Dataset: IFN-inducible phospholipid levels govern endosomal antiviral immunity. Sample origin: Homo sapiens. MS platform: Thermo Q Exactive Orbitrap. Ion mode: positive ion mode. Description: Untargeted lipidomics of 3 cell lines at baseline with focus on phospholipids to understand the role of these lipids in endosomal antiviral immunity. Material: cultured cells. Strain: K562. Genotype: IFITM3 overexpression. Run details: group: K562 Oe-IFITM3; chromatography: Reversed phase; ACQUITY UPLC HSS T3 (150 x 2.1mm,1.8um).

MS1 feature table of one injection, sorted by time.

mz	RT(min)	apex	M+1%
187.0004	13.77	6.8e3	-
127.1280	13.77	6.4e3	-
349.0545	13.77	6.2e3	-
242.1208	13.77	5.8e3	-
356.0761	13.80	2.2e4	-
264.8555	13.80	1.5e4	-
286.8375	13.80	9.0e3	-
266.8785	13.80	7.4e3	-
344.8558	13.80	6.8e3	-
220.0698	13.80	6.4e3	-
241.2221	13.80	1.1e4	-
426.8305	13.80	9.4e3	-
338.3419	13.80	8.2e3	-
264.1499	13.80	8.1e3	-
349.1803	13.80	6.1e3	-
388.8740	13.80	6.0e3	-
239.2250	13.83	3.8e4	-
404.8486	13.83	2.3e4	-
384.8144	13.83	9.3e3	-
225.2094	13.83	7.7e4	11
284.8890	13.83	6.4e4	-
424.3636	13.83	1.7e4	-
322.8739	13.83	1.3e4	-
460.8433	13.83	1.0e4	-
249.9078	13.83	7.4e3	-
369.8668	13.83	7.3e3	-
347.8847	13.83	6.7e3	-
262.9071	13.85	9.7e4	-
238.2126	13.85	2.1e4	-
362.8322	13.85	9.2e3	-
197.1782	13.85	5.8e3	-
382.8662	13.86	4.5e4	-
244.8966	13.86	2.0e4	-
502.8254	13.86	9.4e3	-
211.1938	13.87	4.6e4	-
213.1908	13.87	1.6e4	-
278.8810	13.88	1.3e4	-
398.8406	13.88	1.0e4	-
613.1596	13.91	1.2e4	-
300.8630	13.95	1.1e4	-
142.9482	14.05	9.8e4	-
132.1334	14.05	1.2e4	-
346.8811	14.09	7.6e3	-
142.9482	14.14	9.9e4	-
594.8774	14.29	6.2e3	-
132.1344	14.39	9.0e3	-
126.0916	14.41	6.8e3	-
126.0914	14.58	7.5e3	-
127.1278	14.63	5.8e3	-
594.8776	14.68	6.5e3	-
126.0915	14.73	6.5e3	-
